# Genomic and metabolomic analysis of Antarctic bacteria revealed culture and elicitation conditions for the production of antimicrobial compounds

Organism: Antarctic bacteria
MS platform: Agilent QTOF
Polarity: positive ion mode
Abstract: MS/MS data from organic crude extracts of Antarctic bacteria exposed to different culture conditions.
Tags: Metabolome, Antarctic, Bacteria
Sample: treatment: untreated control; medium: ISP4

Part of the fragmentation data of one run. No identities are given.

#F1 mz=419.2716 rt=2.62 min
57.063: 999
69.062: 258
83.003: 357
85.093: 210
89.050: 229
112.044: 138
125.082: 300
132.083: 227
171.053: 154
175.136: 46
291.055: 43
293.119: 167
312.114: 111
419.274: 262

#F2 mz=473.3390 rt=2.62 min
85.098: 27
316.171: 45
329.256: 9
347.259: 13
357.154: 14
419.218: 5
425.305: 19
429.163: 7
444.315: 39
456.331: 113
457.344: 29
458.978: 10
459.259: 18
473.337: 999

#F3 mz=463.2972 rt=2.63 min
60.073: 593
72.085: 358
86.049: 408
94.064: 823
95.040: 601
111.112: 341
127.030: 654
137.120: 382
146.085: 519
148.099: 340
159.111: 504
170.183: 386
174.116: 380
187.077: 602
219.200: 873
300.258: 904
379.248: 584
463.301: 999

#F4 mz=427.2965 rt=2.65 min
52.975: 22
116.081: 60
158.964: 73
160.106: 15
271.154: 192
272.156: 41
305.109: 14
315.078: 28
329.069: 9
342.373: 29
378.356: 7
411.316: 93
412.309: 71
413.262: 6
415.049: 36
427.300: 999

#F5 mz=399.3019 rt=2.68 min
129.055: 24
129.984: 13
199.137: 9
217.027: 18
237.122: 10
260.158: 13
329.162: 10
361.224: 12
382.407: 17
383.272: 12
397.432: 7
399.306: 999

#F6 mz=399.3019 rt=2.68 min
64.974: 8
89.065: 30
143.062: 14
157.010: 5
283.263: 10
296.284: 30
316.157: 10
343.184: 9
351.862: 11
353.234: 13
357.259: 7
397.081: 5
399.305: 999

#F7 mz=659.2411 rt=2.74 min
57.032: 40
89.057: 25
117.093: 81
119.081: 33
175.134: 46
177.107: 46
188.122: 32
218.159: 85
226.165: 24
251.164: 44
267.187: 30
404.226: 40
405.254: 24
490.335: 51
641.428: 50
644.407: 36
656.045: 23
659.247: 999

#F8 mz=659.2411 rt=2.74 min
67.052: 123
73.026: 98
81.032: 69
89.057: 373
121.100: 69
123.075: 148
125.096: 292
135.079: 132
139.071: 177
147.121: 181
252.162: 135
291.182: 166
493.206: 240
494.190: 107
525.181: 99
567.228: 61
644.213: 66
659.245: 999

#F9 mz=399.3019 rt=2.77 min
73.028: 815
95.083: 264
175.145: 318
255.166: 999
296.284: 305
328.154: 176
367.323: 311

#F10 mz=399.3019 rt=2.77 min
98.099: 113
162.025: 110
197.125: 29
199.094: 61
217.846: 24
242.811: 31
267.272: 54
269.117: 26
283.259: 21
308.171: 58
317.180: 21
329.805: 13
341.010: 21
365.317: 48
382.000: 24
383.298: 67
397.422: 38
399.306: 999

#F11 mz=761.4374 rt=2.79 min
59.052: 17
178.004: 23
204.923: 6
282.003: 11
414.184: 15
492.488: 11
617.362: 20
664.717: 20
677.385: 6
679.406: 33
679.453: 6
680.454: 8
705.962: 12
761.443: 999

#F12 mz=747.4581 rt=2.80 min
101.061: 27
118.094: 21
231.155: 48
242.112: 60
322.169: 19
328.148: 20
551.429: 39
633.378: 32
679.413: 220
679.571: 22
680.419: 155
681.185: 23
681.410: 31
681.456: 26
682.438: 19
695.434: 20
729.448: 33
747.457: 999

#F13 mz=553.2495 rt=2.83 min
78.084: 13
108.014: 54
170.088: 29
229.142: 36
322.199: 20
327.203: 6
358.281: 40
400.142: 57
419.188: 59
539.630: 22
550.130: 21
553.252: 999

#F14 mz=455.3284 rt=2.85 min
455.336: 999
455.449: 6
455.717: 9
455.798: 7

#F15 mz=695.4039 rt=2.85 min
99.079: 85
225.051: 107
243.165: 106
286.314: 51
293.191: 22
326.170: 60
376.996: 178
404.237: 13
640.340: 60
668.025: 102
678.417: 18
681.466: 8
693.477: 26
695.413: 999

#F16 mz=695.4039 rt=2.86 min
208.003: 47
319.734: 42
359.232: 102
361.265: 148
391.216: 81
421.298: 53
432.315: 108
496.319: 69
555.276: 97
609.357: 78
611.389: 41
613.375: 42
629.402: 38
647.405: 76
660.402: 79
662.417: 110
689.459: 77
695.411: 999

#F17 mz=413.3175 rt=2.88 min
95.083: 46
102.093: 102
128.044: 110
191.011: 132
192.008: 143
396.434: 74
398.309: 187
411.234: 27
413.321: 999

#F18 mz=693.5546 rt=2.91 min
127.075: 13
150.134: 24
249.167: 18
424.272: 8
435.320: 17
481.326: 6
638.323: 16
639.356: 6
646.857: 6
660.447: 31
691.161: 28
693.564: 999

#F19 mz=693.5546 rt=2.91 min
81.029: 25
87.044: 7
117.088: 10
119.084: 14
133.091: 30
301.184: 10
309.274: 17
317.241: 9
335.220: 7
415.213: 16
465.318: 12
521.353: 11
580.390: 18
609.325: 23
629.423: 18
664.487: 8
678.491: 15
693.561: 999

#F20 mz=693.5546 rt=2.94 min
59.050: 8
208.140: 11
266.075: 9
289.162: 26
409.310: 7
410.273: 10
436.247: 10
455.333: 15
481.319: 8
645.389: 6
688.025: 11
689.504: 10
690.721: 7
693.564: 999

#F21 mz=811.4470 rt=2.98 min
491.263: 78
527.267: 20
560.405: 37
685.651: 31
729.435: 48
757.317: 94
784.356: 142
808.298: 14
809.076: 15
811.450: 999

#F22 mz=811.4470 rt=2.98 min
57.069: 902
87.041: 999
89.066: 361
99.081: 470
175.118: 331
203.123: 575
223.063: 331
223.130: 692
293.174: 288
311.284: 884
462.229: 772
627.343: 527
651.310: 385
699.054: 317
745.474: 365
752.439: 602
770.568: 286
773.573: 698

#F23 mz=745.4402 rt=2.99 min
59.053: 121
87.048: 53
180.104: 151
195.002: 91
308.052: 59
351.262: 57
354.234: 47
406.291: 100
419.284: 83
504.325: 56
633.329: 80
699.428: 53
727.446: 48
728.477: 91
729.063: 50
729.446: 105
730.382: 59
745.450: 999

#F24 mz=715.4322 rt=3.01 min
715.441: 999

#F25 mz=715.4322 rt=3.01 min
195.004: 7
671.439: 9
715.441: 999

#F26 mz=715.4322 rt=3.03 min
111.117: 9
671.449: 8
715.442: 999

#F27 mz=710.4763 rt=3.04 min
121.104: 39
153.091: 21
251.165: 45
272.202: 68
321.214: 28
393.267: 55
394.268: 23
425.456: 45
447.312: 78
448.306: 19
478.261: 20
576.072: 33
643.405: 15
644.423: 34
661.431: 90
662.433: 51
663.451: 21
710.483: 999

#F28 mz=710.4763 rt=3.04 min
191.147: 135
239.165: 139
251.164: 131
303.116: 57
335.228: 107
336.215: 58
393.270: 144
433.303: 60
447.308: 398
448.305: 96
478.313: 68
643.420: 193
644.421: 122
661.424: 390
661.853: 62
662.442: 341
663.430: 131
710.480: 999

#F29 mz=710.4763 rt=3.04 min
121.063: 124
147.118: 89
153.091: 118
181.120: 95
235.171: 221
239.165: 375
251.164: 999
252.165: 126
275.174: 136
293.181: 96
299.201: 91
317.211: 160
362.228: 105
375.245: 127
447.311: 173
448.311: 92
455.306: 110
527.386: 91

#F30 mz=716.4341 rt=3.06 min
157.094: 32
251.065: 22
460.475: 35
471.665: 75
503.267: 80
566.858: 38
663.438: 44
701.431: 71
710.491: 55
716.435: 999

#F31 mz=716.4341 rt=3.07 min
73.064: 287
132.101: 405
175.082: 365
251.120: 270
268.847: 148
436.310: 159
448.255: 87
451.718: 210
475.287: 160
500.018: 73
523.455: 91
565.818: 138
579.631: 141
650.450: 78
663.436: 392
664.432: 92
701.425: 242
716.441: 999

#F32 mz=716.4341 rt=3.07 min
57.032: 61
87.046: 224
109.103: 66
237.145: 109
272.995: 112
437.316: 134
439.325: 97
484.312: 65
645.408: 167
657.409: 81
659.513: 67
672.460: 60
699.430: 170
699.473: 48
701.175: 70
701.424: 851
702.428: 155
716.442: 999

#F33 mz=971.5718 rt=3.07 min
371.208: 18
457.860: 30
537.984: 10
816.105: 33
822.774: 16
915.495: 36
961.614: 8
966.230: 18
968.073: 13
968.618: 7
971.582: 999

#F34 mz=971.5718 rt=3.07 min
88.047: 86
203.145: 23
277.113: 86
277.735: 20
336.006: 17
417.308: 37
430.927: 19
719.579: 20
724.392: 21
807.413: 22
887.568: 19
888.526: 14
904.437: 18
915.522: 29
929.327: 15
967.208: 10
968.220: 21
971.582: 999

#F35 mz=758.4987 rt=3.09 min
143.064: 32
149.098: 13
315.064: 17
369.221: 33
459.740: 18
473.333: 14
485.328: 72
498.499: 51
548.225: 28
655.418: 30
673.450: 24
691.457: 36
692.457: 28
709.453: 79
710.473: 90
756.642: 12
758.510: 999

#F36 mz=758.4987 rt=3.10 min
133.102: 210
235.162: 320
299.184: 167
300.211: 645
365.239: 178
383.234: 443
405.265: 184
430.290: 344
441.296: 247
461.330: 188
463.292: 190
497.327: 235
688.442: 205
691.430: 325
709.442: 999
709.468: 597
710.465: 395
729.463: 203

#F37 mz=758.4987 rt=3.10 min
53.041: 870
107.085: 612
125.091: 792
135.117: 592
137.096: 596
143.067: 723
153.095: 552
183.097: 999
202.131: 528
205.121: 570
205.156: 582
263.161: 917
282.179: 671
303.229: 524
315.220: 526
327.211: 837
729.450: 676
729.519: 565

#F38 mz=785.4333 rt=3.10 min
59.047: 171
669.153: 53
769.511: 37
781.557: 14
785.444: 999

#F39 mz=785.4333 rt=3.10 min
251.130: 403
658.464: 999
781.605: 297

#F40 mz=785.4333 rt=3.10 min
87.045: 999
125.092: 851
412.251: 163
452.356: 254
507.339: 94
658.450: 432
685.421: 181
686.421: 168
689.455: 397
707.414: 276
752.972: 899
753.432: 134

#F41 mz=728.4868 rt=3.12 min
57.033: 10
125.098: 7
171.097: 6
181.118: 7
269.169: 7
333.248: 6
353.224: 17
411.269: 6
447.297: 6
465.326: 14
643.442: 6
644.429: 10
661.431: 32
662.438: 18
679.430: 26
680.429: 10
713.545: 6
728.495: 999

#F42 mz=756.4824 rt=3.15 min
123.118: 499
153.093: 201
183.133: 453
279.154: 999
287.156: 638
364.215: 129
381.224: 273
475.314: 362
493.364: 871
627.421: 590
671.401: 295
689.438: 915
689.479: 445
707.417: 720
708.432: 535
721.454: 474
729.264: 482
752.675: 200

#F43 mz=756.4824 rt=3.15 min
81.069: 446
109.063: 403
133.098: 331
153.089: 504
155.104: 308
156.099: 388
166.127: 399
171.107: 311
197.116: 615
207.135: 291
267.167: 379
279.157: 999
299.180: 509
321.203: 363
363.221: 403
475.315: 409
654.406: 538
671.414: 303

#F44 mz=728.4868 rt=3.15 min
209.157: 22
335.224: 15
393.267: 40
405.310: 31
435.303: 50
447.299: 21
585.373: 24
598.217: 32
612.552: 16
643.432: 17
644.713: 21
661.423: 69
662.419: 28
677.445: 35
679.434: 41
686.538: 17
697.445: 37
728.490: 999

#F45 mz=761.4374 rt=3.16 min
186.113: 204
405.268: 431
507.247: 428
699.427: 410
700.461: 345
701.450: 280
745.441: 999
759.835: 187

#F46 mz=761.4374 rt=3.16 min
226.266: 48
273.906: 206
402.273: 76
464.261: 37
507.250: 233
508.260: 217
523.898: 132
529.200: 125
629.403: 59
699.437: 129
743.434: 33
745.462: 65
761.448: 999

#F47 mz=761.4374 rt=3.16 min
108.040: 93
179.113: 170
184.065: 127
197.070: 218
276.089: 204
474.402: 93
507.253: 999
508.263: 431
521.353: 310
553.387: 163
568.925: 109
695.403: 149
699.449: 706
699.694: 109
700.437: 718
743.424: 106
745.440: 412
746.465: 213

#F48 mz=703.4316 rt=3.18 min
224.068: 78
225.068: 9
350.392: 25
430.082: 44
431.086: 50
447.114: 29
448.121: 41
520.150: 22
549.333: 13
563.815: 70
652.127: 38
661.324: 10
671.400: 16
685.409: 47
686.122: 10
699.474: 12
701.303: 6
703.440: 999

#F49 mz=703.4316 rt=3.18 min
143.880: 113
223.057: 68
265.173: 52
301.208: 104
323.222: 221
355.067: 58
357.073: 75
373.098: 51
431.080: 50
435.239: 24
443.311: 48
461.321: 73
473.755: 33
588.379: 25
657.427: 46
659.450: 23
685.433: 75
703.441: 999

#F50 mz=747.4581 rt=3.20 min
747.468: 999

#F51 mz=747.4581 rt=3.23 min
729.455: 7
747.468: 999

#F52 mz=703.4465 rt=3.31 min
703.457: 999

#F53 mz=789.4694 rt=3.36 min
361.686: 7
789.479: 999

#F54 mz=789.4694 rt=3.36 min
745.467: 6
789.478: 999

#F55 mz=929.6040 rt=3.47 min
87.043: 30
101.093: 16
147.068: 11
286.286: 23
340.169: 7
386.798: 10
545.391: 20
581.530: 11
658.456: 16
742.653: 9
745.624: 20
769.607: 14
771.507: 15
771.604: 9
773.640: 9
923.936: 8
926.639: 10
929.615: 999

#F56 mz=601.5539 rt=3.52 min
59.047: 59
67.052: 20
71.088: 47
97.097: 17
114.143: 14
206.068: 15
219.023: 34
255.233: 10
295.273: 28
296.260: 17
311.302: 40
332.182: 28
345.199: 27
477.253: 15
477.979: 17
501.344: 14
535.417: 10
601.562: 999

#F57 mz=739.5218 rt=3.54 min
59.057: 26
71.088: 40
149.044: 72
159.134: 21
165.085: 27
257.191: 26
283.261: 103
315.251: 25
331.168: 32
336.256: 37
462.297: 22
467.366: 22
495.411: 22
538.282: 40
657.432: 39
675.432: 34
675.458: 42
739.529: 999

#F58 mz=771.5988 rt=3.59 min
197.041: 29
289.192: 74
297.163: 144
333.204: 35
398.247: 61
515.880: 34
652.702: 50
658.918: 24
681.039: 33
715.439: 35
719.903: 15
739.519: 23
741.519: 83
755.524: 84
767.387: 21
771.596: 999

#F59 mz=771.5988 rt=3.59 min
73.027: 999
89.063: 570
157.117: 359
226.253: 701
349.767: 829
387.269: 511
417.026: 760
426.292: 405
490.450: 443
491.320: 336
497.281: 339
497.374: 325
502.920: 344
505.224: 346
505.329: 411
534.465: 438
616.445: 367
755.581: 332

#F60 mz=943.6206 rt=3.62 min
141.160: 29
177.147: 10
290.333: 6
390.288: 15
411.388: 9
505.301: 9
532.414: 19
673.527: 6
674.538: 6
685.542: 8
757.572: 8
784.605: 17
787.608: 18
866.230: 7
910.146: 13
910.623: 6
938.402: 8
943.632: 999
